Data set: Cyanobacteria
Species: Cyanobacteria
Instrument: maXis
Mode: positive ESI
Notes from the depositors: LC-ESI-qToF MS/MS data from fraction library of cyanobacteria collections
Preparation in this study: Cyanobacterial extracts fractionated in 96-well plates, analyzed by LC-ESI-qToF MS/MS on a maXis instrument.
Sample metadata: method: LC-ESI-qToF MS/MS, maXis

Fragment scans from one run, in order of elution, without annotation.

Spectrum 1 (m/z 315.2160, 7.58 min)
LARGE (above 20% of base peak): 137.1299; 163.1295; 189.0186; 203.0350; 244.0148; 248.0449; 255.2874; 273.0498; 273.1715; 295.1827; 303.1792; 313.1729; 313.2096; 313.2520; 313.3602

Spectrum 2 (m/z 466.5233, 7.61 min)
LARGE (above 20% of base peak): 91.0541; 129.9890; 155.1166; 176.9301; 189.0816; 223.0648; 224.0661; 226.9517; 277.1430; 282.0549; 283.1757; 288.1641; 298.0964; 382.3349; 433.3705; 444.2267; 448.2918; 463.2921; 463.4955; 463.7828; 464.0313; 464.2787

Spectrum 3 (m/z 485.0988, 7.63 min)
LARGE (above 20% of base peak): 91.0578; 129.9888; 219.1140; 220.9148; 220.9384; 259.0659; 284.8893; 288.9194; 314.1647; 333.7639; 344.1181; 359.1195; 383.1248; 418.2942; 424.1925; 440.2205; 447.2636; 458.9089; 482.1808; 482.2618; 483.2661; 483.3014

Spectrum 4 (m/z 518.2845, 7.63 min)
LARGE (above 20% of base peak): 144.0863; 163.1573; 170.0880; 199.1543; 233.2275; 317.1384; 338.9725; 339.1778; 454.3160; 454.3499; 460.2956; 461.2440; 475.3266; 481.1761; 515.3585; 516.3370

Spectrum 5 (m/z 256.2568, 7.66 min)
LARGE (above 20% of base peak): 116.1059; 133.0976; 145.0074; 160.9076; 165.1640; 177.9133; 209.1055; 212.7648; 213.9193; 231.1409; 235.8577; 239.1456; 240.2764; 241.1564

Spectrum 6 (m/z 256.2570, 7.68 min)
LARGE (above 20% of base peak): 102.0935; 123.0782; 137.1340; 140.9167; 159.1147; 189.0890; 195.1354; 195.9052; 196.9104; 198.9880; 201.1782; 213.9273; 224.1025; 227.8661; 231.9308; 239.1296; 243.0231; 245.7829; 248.1379

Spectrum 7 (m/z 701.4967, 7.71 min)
LARGE (above 20% of base peak): 125.0799; 190.1302; 213.1185; 226.9576; 227.9471; 242.0435; 257.1434; 257.1834; 261.1449; 311.1734; 339.2095; 345.1709; 430.9090; 498.8841; 538.4639; 552.2439; 563.8657; 633.7209; 659.3100; 665.4360; 699.4147; 699.5404

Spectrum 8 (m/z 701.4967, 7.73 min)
LARGE (above 20% of base peak): 122.9459; 161.1321; 187.1048; 241.1406; 268.9765; 281.1555; 312.3043; 327.9243; 362.9279; 365.1442; 376.1095; 376.9204; 389.8614; 417.2357; 425.2005; 430.9167; 498.8914; 499.1783; 538.2478; 564.0226; 566.8763; 699.4231

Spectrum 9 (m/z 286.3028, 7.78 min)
LARGE (above 20% of base peak): 94.9380; 111.1187; 123.1135; 128.1525; 144.1027; 165.1022; 187.1619; 188.1488; 194.9854; 197.1339; 197.2345; 202.0797; 216.9300; 220.9378; 229.0965; 245.2341; 247.8966; 259.8891; 268.3059; 281.0019; 284.2003; 284.2892

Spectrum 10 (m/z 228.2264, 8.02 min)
LARGE (above 20% of base peak): 111.1167; 115.9600; 126.0905; 128.9482; 142.9917; 145.9339; 158.9644; 163.9384; 186.9538; 210.2206; 226.1482

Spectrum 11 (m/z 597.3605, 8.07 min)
LARGE (above 20% of base peak): 595.3827
MEDIUM (5-20%): 147.0709; 200.1130; 227.1328; 242.1247; 271.0789; 280.9790; 289.1736; 301.1341; 346.1883; 362.9536; 373.2591; 376.8899; 383.0231; 461.7736; 464.2789; 515.3960; 523.6792; 542.7457; 550.2595; 573.4015; 595.2577

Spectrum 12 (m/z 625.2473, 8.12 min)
LARGE (above 20% of base peak): 315.1731; 404.3115; 452.2145; 465.2244; 466.2274; 492.2129; 492.8770; 493.2554; 503.2437; 521.2608; 536.2344; 537.2546; 538.2565; 538.3298; 539.2477; 547.2277; 548.2447; 565.2451; 623.2519; 623.3740
MEDIUM (5-20%): 405.2164; 523.2333
